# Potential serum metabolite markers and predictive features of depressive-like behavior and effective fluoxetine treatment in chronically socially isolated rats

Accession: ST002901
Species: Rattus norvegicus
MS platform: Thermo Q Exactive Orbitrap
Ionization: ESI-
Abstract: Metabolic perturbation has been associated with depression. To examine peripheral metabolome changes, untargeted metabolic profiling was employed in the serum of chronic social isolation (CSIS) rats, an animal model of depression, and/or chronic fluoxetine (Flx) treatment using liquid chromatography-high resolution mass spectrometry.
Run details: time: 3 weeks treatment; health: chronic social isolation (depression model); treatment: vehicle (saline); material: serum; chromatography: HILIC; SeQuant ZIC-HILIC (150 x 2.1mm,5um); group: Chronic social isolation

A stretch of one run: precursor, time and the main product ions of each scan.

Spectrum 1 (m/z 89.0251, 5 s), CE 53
- 52.4737[10]
- 57.4523[11]
- 60.6148[13]
- 60.6809[13]
- 64.2396[13]
- 71.0140[22]
- 77.5875[14]
- 87.0092[29]
- 89.0250[1000]

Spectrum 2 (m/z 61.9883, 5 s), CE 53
- 61.9883[1000]

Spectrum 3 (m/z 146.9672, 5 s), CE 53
- 61.9883[1000]

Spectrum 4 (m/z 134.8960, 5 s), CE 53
- 57.9567[115]
- 99.9269[601]
- 118.0774[135]
- 133.1160[158]
- 134.8961[1000]

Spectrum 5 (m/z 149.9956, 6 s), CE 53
- 52.6093[236]
- 106.0057[409]
- 149.9955[1000]

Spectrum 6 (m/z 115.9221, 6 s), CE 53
- 51.5147[553]
- 51.5987[607]
- 51.8180[603]
- 58.6503[594]
- 61.5998[670]
- 62.2312[583]
- 63.3696[672]
- 79.5518[720]
- 81.5657[657]
- 99.9268[1000]

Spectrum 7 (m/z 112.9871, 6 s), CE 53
- 50.2292[156]
- 51.7497[152]
- 54.4364[151]
- 57.0016[168]
- 58.5602[165]
- 68.9957[1000]
- 69.3335[182]
- 102.3685[205]

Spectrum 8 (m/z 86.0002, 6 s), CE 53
- 63.5574[235]
- 86.0003[1000]

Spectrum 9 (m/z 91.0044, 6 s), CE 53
- 56.2011[835]
- 76.2654[976]
- 79.0267[909]
- 81.5533[1000]

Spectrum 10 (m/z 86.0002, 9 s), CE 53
- 54.4135[902]
- 64.3326[994]
- 66.0543[966]
- 67.4297[1000]

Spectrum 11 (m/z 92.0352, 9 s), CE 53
- 50.1061[321]
- 51.1371[387]
- 54.1212[313]
- 57.1682[426]
- 59.9915[401]
- 63.8234[381]
- 85.9205[401]
- 92.0351[1000]

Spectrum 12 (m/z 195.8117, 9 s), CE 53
- 50.0130[54]
- 134.0776[60]
- 160.8434[1000]
- 182.1704[71]
- 195.8119[423]

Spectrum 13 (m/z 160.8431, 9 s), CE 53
- 83.9547[113]
- 90.0780[132]
- 116.9301[188]
- 160.8434[1000]

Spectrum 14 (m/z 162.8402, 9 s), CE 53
- 51.0625[102]
- 121.8743[116]
- 128.8437[115]
- 162.8402[1000]

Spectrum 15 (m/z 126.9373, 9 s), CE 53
- 50.4968[982]
- 77.0279[910]
- 84.2496[1000]

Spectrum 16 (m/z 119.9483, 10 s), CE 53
- 52.2094[52]
- 52.3111[44]
- 61.9883[1000]
- 62.8886[60]
- 67.7586[63]
- 71.8733[59]
- 117.1655[64]

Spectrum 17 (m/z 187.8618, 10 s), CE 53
- 53.9343[178]
- 59.9944[174]
- 61.9883[920]
- 83.0337[196]
- 138.0561[244]
- 141.8696[1000]
- 142.1425[185]
- 159.8797[646]
- 187.8623[253]

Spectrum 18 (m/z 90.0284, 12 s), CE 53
- 63.9017[414]
- 90.0286[1000]

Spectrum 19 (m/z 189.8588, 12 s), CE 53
- 56.0031[251]
- 57.0057[233]
- 61.9882[1000]
- 84.0190[299]
- 106.0603[276]
- 112.0153[283]
- 143.8663[934]
- 161.8772[953]
- 165.1327[320]

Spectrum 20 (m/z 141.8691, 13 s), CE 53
- 51.3273[978]
- 51.3847[830]
- 53.5935[852]
- 59.4387[848]
- 117.2615[982]
- 139.7816[1000]

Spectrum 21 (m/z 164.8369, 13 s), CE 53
- 60.2956[487]
- 67.0079[474]
- 118.3053[477]
- 122.5972[600]
- 131.1189[623]
- 150.7111[589]
- 159.2611[660]
- 164.8370[1000]

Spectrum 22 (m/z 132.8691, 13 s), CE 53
- 56.3929[322]
- 65.6858[332]
- 74.7005[347]
- 125.9769[365]
- 132.8691[1000]

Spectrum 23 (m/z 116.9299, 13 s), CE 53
- 53.3916[928]
- 70.1961[973]
- 81.9754[1000]

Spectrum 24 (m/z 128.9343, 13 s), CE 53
- 52.2373[440]
- 65.1308[484]
- 84.9436[1000]
- 85.1142[466]
- 88.4909[484]
- 92.9770[455]
- 95.8355[561]

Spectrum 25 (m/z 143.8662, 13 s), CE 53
- 54.6964[842]
- 61.1666[875]
- 71.0942[994]
- 75.2131[974]
- 77.4069[835]
- 90.4948[846]
- 92.9573[1000]
- 103.6226[946]

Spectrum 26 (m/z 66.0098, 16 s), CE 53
- 66.0097[1000]

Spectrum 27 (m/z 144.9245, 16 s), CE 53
- 51.0656[788]
- 54.0255[747]
- 58.9033[986]
- 83.0500[917]
- 95.8952[940]
- 140.0068[1000]

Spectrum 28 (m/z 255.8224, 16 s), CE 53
- 93.0352[433]
- 106.1465[482]
- 184.8778[544]
- 219.8454[1000]
- 229.9976[467]

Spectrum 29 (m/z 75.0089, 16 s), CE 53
- 51.8819[835]
- 55.2669[899]
- 75.0089[1000]

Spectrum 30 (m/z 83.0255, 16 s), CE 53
- 54.0028[252]
- 54.0755[277]
- 69.5689[302]
- 83.0256[1000]

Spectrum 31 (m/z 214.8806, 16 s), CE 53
- 77.9602[704]
- 119.1020[882]
- 122.8956[1000]
- 185.0030[780]

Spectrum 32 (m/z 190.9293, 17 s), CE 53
- 84.6852[1000]

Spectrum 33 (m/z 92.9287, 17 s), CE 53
- 56.9853[619]
- 57.8811[610]
- 65.0146[1000]
- 80.6732[949]

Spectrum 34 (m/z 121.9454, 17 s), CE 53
- 54.9403[109]
- 59.0578[114]
- 61.9883[1000]
- 78.0180[136]
- 82.9030[143]

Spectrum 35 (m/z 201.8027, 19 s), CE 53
- 98.0821[547]
- 164.8375[1000]
- 166.8336[665]
- 193.0033[609]

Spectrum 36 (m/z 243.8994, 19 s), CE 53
- 61.9883[1000]
- 70.9014[290]
- 99.9269[662]
- 101.0104[255]
- 109.1268[356]
- 119.0516[275]

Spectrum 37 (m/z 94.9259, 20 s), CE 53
- 54.4441[948]
- 59.3733[909]
- 74.3887[935]
- 76.8538[897]
- 80.7424[1000]

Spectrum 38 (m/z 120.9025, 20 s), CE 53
- 50.8046[855]
- 51.8562[710]
- 61.8451[838]
- 96.2792[1000]

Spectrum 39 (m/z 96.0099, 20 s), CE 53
- 50.0033[309]
- 57.2024[254]
- 61.4452[282]
- 68.0142[1000]
- 90.8391[331]

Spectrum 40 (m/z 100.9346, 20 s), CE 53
- 63.8910[720]
- 74.9094[778]
- 90.0920[743]
- 100.9349[1000]

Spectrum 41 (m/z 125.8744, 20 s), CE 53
- 58.7131[738]
- 59.5431[732]
- 91.9753[1000]

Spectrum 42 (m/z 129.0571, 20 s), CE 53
- 50.4048[775]
- 54.1775[729]
- 66.3678[1000]
- 70.5363[935]
- 80.3050[969]
- 103.6659[786]
- 121.0968[965]

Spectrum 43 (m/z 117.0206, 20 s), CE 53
- 71.0577[71]
- 73.0295[89]
- 99.9268[1000]

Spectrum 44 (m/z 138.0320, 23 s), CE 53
- 52.3501[950]
- 61.6660[802]
- 106.8591[969]
- 110.6084[991]
- 129.1282[1000]
- 134.3782[941]

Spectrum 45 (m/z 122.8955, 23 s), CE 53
- 53.9790[443]
- 64.8282[467]
- 70.6261[406]
- 77.6317[452]
- 79.2824[438]
- 86.7230[474]
- 91.9756[1000]
- 98.1337[450]

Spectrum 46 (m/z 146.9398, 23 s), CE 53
- 61.9883[1000]

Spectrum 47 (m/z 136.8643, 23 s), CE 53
- 58.4896[570]
- 63.5322[658]
- 69.3475[686]
- 76.4337[702]
- 93.0355[1000]
- 96.6543[664]
- 114.8346[616]
- 119.3000[623]

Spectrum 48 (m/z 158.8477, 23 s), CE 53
- 83.0493[834]
- 88.1117[988]
- 90.9844[872]
- 91.9735[1000]

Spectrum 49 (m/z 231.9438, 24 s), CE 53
- 57.4895[685]
- 61.9883[1000]
- 65.8781[740]
- 80.1024[614]
- 80.1758[645]
- 86.1021[758]
- 87.6997[703]
- 118.4489[880]

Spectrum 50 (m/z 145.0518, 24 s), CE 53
- 56.6482[724]
- 57.4647[722]
- 65.9535[702]
- 75.8927[819]
- 78.4377[863]
- 107.6125[873]
- 133.6397[818]
- 139.0894[1000]

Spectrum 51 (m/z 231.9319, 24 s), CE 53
- 51.1204[749]
- 54.3751[742]
- 54.5073[735]
- 56.9760[856]
- 63.4870[782]
- 69.8384[810]
- 81.4226[960]
- 89.7357[955]
- 127.3789[1000]
- 214.2982[978]

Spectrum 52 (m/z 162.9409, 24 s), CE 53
- 70.3022[801]
- 74.6217[843]
- 79.3917[685]
- 105.7196[1000]
- 139.0621[964]

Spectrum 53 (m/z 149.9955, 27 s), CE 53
- 52.9850[652]
- 54.8092[741]
- 58.1094[695]
- 66.3531[796]
- 66.4715[875]
- 70.9062[740]
- 90.1628[765]
- 97.6638[1000]
- 120.5205[910]
- 121.5737[864]
- 121.8551[817]

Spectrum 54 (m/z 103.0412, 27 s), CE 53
- 61.1976[873]
- 73.6356[1000]

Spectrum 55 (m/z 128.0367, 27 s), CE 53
- 54.1530[792]
- 73.3149[833]
- 79.3356[993]
- 99.5615[902]
- 104.6390[1000]

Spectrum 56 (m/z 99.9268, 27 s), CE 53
- 55.7654[519]
- 62.2717[524]
- 79.1266[602]
- 99.9267[1000]

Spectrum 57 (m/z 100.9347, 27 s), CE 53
- 53.8908[655]
- 59.5066[790]
- 62.1519[836]
- 70.2185[734]
- 75.9469[739]
- 79.4906[760]
- 80.3847[1000]
- 91.9785[856]

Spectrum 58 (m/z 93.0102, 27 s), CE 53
- 65.0144[1000]
- 76.0681[431]
- 85.1061[438]
- 86.8957[484]
- 90.0914[474]
- 93.0103[904]

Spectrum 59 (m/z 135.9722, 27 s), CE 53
- 55.3300[914]
- 55.5812[782]
- 66.7260[830]
- 72.2787[850]
- 72.6268[811]
- 77.2904[1000]

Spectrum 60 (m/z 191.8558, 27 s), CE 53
- 51.8777[754]
- 52.2977[756]
- 53.2367[1000]
- 61.0115[863]
- 63.3200[847]
- 67.5450[757]
- 68.6121[817]
- 72.0122[904]
- 73.4208[900]
- 74.8762[882]
- 75.6107[856]
- 89.7388[823]
- 99.1664[919]
- 103.4070[941]
- 103.6421[861]
- 121.5837[913]

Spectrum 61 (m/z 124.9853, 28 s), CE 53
- 51.3848[455]
- 59.0191[615]
- 61.9883[1000]
- 87.8701[584]
- 119.6929[606]

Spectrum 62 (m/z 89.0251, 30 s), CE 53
- 71.0140[32]
- 87.0096[16]
- 89.0251[1000]

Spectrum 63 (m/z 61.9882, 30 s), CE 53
- 61.9883[1000]
